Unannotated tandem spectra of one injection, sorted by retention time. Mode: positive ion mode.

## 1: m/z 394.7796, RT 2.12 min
175.119 | 45; 185.166 | 100; 198.124 | 57; 213.159 | 47
226.117 | 82; 240.135 | 46; 286.188 | 80; 303.215 | 64
323.841 | 46; 327.163 | 39; 355.161 | 75; 370.688 | 50
379.695 | 53; 380.194 | 50

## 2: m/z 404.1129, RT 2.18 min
175.120 | 33; 185.165 | 100; 226.120 | 97; 240.099 | 35
300.828 | 42; 304.174 | 33; 324.176 | 44; 333.175 | 64
338.184 | 38; 338.684 | 33; 355.163 | 51; 394.894 | 47
395.228 | 50; 402.209 | 54

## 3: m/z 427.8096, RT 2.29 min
185.165 | 63; 198.124 | 30; 226.119 | 69; 229.131 | 31
337.216 | 37; 337.721 | 31; 345.142 | 42; 356.858 | 35
373.697 | 33; 374.203 | 40; 402.206 | 28; 403.897 | 83
404.226 | 42; 418.236 | 100

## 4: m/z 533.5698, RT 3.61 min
199.108 | 16; 227.103 | 33; 257.125 | 37; 259.093 | 20
356.145 | 44; 358.160 | 23; 367.170 | 19; 368.156 | 20
385.182 | 27; 455.213 | 33; 467.733 | 27; 476.739 | 100
477.241 | 34; 498.267 | 15

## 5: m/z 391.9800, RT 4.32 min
199.181 | 42; 213.160 | 13; 226.081 | 8; 226.120 | 18
227.066 | 13; 227.175 | 100; 228.179 | 8; 243.109 | 15
253.228 | 9; 261.122 | 11; 326.244 | 21; 327.247 | 13
341.145 | 11; 358.171 | 17

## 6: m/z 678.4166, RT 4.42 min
323.209 | 9; 332.180 | 7; 351.204 | 37; 433.112 | 16
466.265 | 100; 467.267 | 39; 517.276 | 7; 556.799 | 10
563.353 | 8; 618.673 | 7; 622.319 | 8; 638.340 | 13
639.011 | 8; 678.414 | 8

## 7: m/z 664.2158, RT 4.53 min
227.103 | 21; 356.144 | 30; 455.213 | 19; 458.729 | 15
467.735 | 18; 469.230 | 13; 518.235 | 21; 524.277 | 22
568.297 | 16; 598.291 | 16; 598.788 | 24; 607.296 | 100
607.796 | 58; 608.298 | 25

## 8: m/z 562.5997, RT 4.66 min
187.108 | 100; 188.110 | 9; 201.123 | 13; 217.135 | 10
229.119 | 33; 230.126 | 6; 235.109 | 5; 245.130 | 7
334.176 | 39; 335.179 | 10; 376.185 | 11; 446.245 | 6
517.464 | 6; 524.920 | 5

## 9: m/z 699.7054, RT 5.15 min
227.104 | 18; 356.145 | 19; 429.241 | 9; 455.213 | 10
458.730 | 15; 467.734 | 11; 468.236 | 13; 518.236 | 14
568.300 | 10; 598.289 | 10; 598.785 | 21; 607.295 | 100
607.797 | 70; 608.296 | 18

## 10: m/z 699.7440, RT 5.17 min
199.108 | 9; 227.103 | 20; 356.144 | 19; 417.211 | 9
455.213 | 11; 467.735 | 13; 518.237 | 13; 541.268 | 11
598.291 | 11; 598.786 | 20; 607.295 | 100; 607.797 | 73
608.298 | 34; 646.293 | 9

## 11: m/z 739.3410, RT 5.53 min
199.181 | 28; 227.176 | 33; 257.124 | 22; 299.171 | 44
341.217 | 51; 356.144 | 23; 385.183 | 30; 412.255 | 100
413.258 | 19; 455.213 | 34; 492.940 | 20; 525.337 | 25
568.299 | 25; 588.568 | 19

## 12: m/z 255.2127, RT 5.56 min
171.081 | 5; 181.065 | 26; 182.070 | 5; 184.053 | 4
199.075 | 100; 200.080 | 12; 201.081 | 4; 209.062 | 7
210.066 | 7; 211.073 | 4; 227.070 | 87; 228.073 | 13
237.055 | 38; 238.058 | 8

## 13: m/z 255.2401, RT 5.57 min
157.065 | 4; 171.081 | 4; 181.065 | 22; 197.060 | 6
198.068 | 3; 199.076 | 100; 200.079 | 14; 209.064 | 5
210.068 | 4; 226.063 | 3; 227.070 | 89; 228.075 | 10
237.055 | 34; 238.058 | 6

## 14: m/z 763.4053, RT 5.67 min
169.098 | 24; 282.181 | 27; 316.166 | 15; 376.185 | 18
387.224 | 100; 388.147 | 16; 388.228 | 24; 473.238 | 18
534.293 | 20; 535.295 | 18; 544.277 | 28; 545.277 | 16
630.364 | 14; 657.358 | 35

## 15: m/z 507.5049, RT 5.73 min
217.134 | 67; 218.138 | 9; 245.128 | 100; 246.131 | 16
263.140 | 35; 264.143 | 8; 323.140 | 5; 360.192 | 17
361.196 | 6; 392.198 | 28; 393.198 | 6; 410.205 | 5

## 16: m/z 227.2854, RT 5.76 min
154.160 | 43; 155.164 | 6; 168.137 | 10; 171.114 | 6
182.155 | 7; 184.120 | 15; 199.181 | 100; 200.184 | 12

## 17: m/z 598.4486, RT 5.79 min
227.175 | 21; 270.030 | 24; 280.087 | 30; 283.038 | 19
284.045 | 74; 299.104 | 18; 326.091 | 42; 327.099 | 85
372.098 | 100; 373.102 | 17; 450.193 | 16; 463.198 | 24
506.255 | 21; 552.258 | 16

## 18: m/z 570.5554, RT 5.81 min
237.082 | 8; 280.086 | 13; 284.047 | 16; 326.093 | 22
327.100 | 100; 328.103 | 13; 344.101 | 16; 345.110 | 15
450.189 | 8; 463.202 | 23; 464.200 | 12; 506.256 | 27
507.258 | 9; 509.204 | 8

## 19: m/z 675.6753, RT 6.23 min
169.099 | 7; 229.119 | 9; 245.130 | 4; 300.192 | 100
301.195 | 11; 316.164 | 4; 376.185 | 5; 388.150 | 6
447.260 | 12; 544.277 | 4; 545.276 | 4; 666.028 | 8
666.360 | 7; 666.695 | 4

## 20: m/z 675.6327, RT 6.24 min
169.097 | 12; 203.139 | 5; 229.119 | 17; 300.192 | 100
301.195 | 21; 316.165 | 8; 326.170 | 6; 376.185 | 10
388.149 | 6; 447.259 | 24; 448.264 | 8; 473.237 | 11
544.277 | 6; 666.359 | 7

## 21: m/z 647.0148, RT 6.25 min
213.160 | 8; 219.149 | 41; 227.176 | 21; 244.129 | 36
247.144 | 100; 248.148 | 14; 326.244 | 12; 360.228 | 93
361.232 | 15; 445.316 | 17; 460.165 | 10; 473.311 | 32
474.316 | 14; 573.249 | 11

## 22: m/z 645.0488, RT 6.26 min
199.181 | 9; 213.160 | 11; 219.150 | 22; 227.176 | 16
244.129 | 44; 245.134 | 8; 247.144 | 69; 248.148 | 11
326.244 | 13; 360.227 | 100; 361.230 | 14; 445.316 | 8
473.311 | 31; 573.250 | 13

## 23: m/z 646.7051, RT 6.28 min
219.150 | 28; 227.175 | 15; 244.129 | 56; 247.144 | 100
248.148 | 13; 288.192 | 15; 326.243 | 13; 360.228 | 94
361.230 | 21; 445.319 | 16; 473.311 | 50; 474.313 | 12
573.250 | 13; 644.842 | 13

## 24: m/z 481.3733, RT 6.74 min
213.196 | 10; 214.200 | 1; 241.191 | 100; 242.194 | 19
243.197 | 2

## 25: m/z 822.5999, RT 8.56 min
236.110 | 55; 293.098 | 93; 293.132 | 100; 294.134 | 14
311.110 | 27; 380.164 | 11; 398.171 | 13; 506.191 | 14
530.179 | 13; 567.210 | 50; 568.216 | 12; 585.222 | 67
586.225 | 30; 587.225 | 14

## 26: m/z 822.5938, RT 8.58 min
236.111 | 54; 237.114 | 15; 293.098 | 79; 293.131 | 100
294.134 | 23; 311.107 | 30; 380.163 | 19; 398.173 | 15
506.195 | 13; 567.209 | 49; 568.211 | 22; 585.220 | 91
586.224 | 27; 603.233 | 15

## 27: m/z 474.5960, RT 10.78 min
224.129 | 15; 272.201 | 12; 332.222 | 26; 342.206 | 15
360.216 | 33; 368.294 | 36; 378.227 | 16; 394.309 | 25
395.312 | 11; 420.292 | 15; 438.299 | 45; 439.303 | 21
456.310 | 100; 457.314 | 32

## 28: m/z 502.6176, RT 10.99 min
160.098 | 100; 161.100 | 13; 172.100 | 10; 173.135 | 11
183.117 | 14; 202.109 | 33; 233.154 | 12; 270.173 | 12
320.223 | 11; 336.214 | 12; 378.262 | 32; 379.267 | 26
406.258 | 44; 484.339 | 29

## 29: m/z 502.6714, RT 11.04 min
160.097 | 100; 161.100 | 12; 201.165 | 8; 202.109 | 14
215.142 | 7; 270.169 | 12; 336.216 | 8; 343.192 | 8
378.264 | 46; 379.269 | 10; 406.259 | 33; 407.261 | 7
484.342 | 18; 485.347 | 6

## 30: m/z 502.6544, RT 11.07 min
160.097 | 100; 161.100 | 14; 172.101 | 11; 202.110 | 13
215.145 | 13; 270.169 | 19; 329.250 | 15; 336.219 | 14
350.232 | 15; 378.264 | 60; 379.267 | 25; 406.257 | 44
407.263 | 13; 484.340 | 29

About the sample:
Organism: Sorangium cellulosum
Instrument: maXis 4G
Extract: culture extract
Strain: So ceGT47
Method: SPL-MS2
Medium: A medium
Data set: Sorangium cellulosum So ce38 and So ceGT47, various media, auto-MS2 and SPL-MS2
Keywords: myxobacteria, Sorangium cellulosum, SPL-MS2
Repository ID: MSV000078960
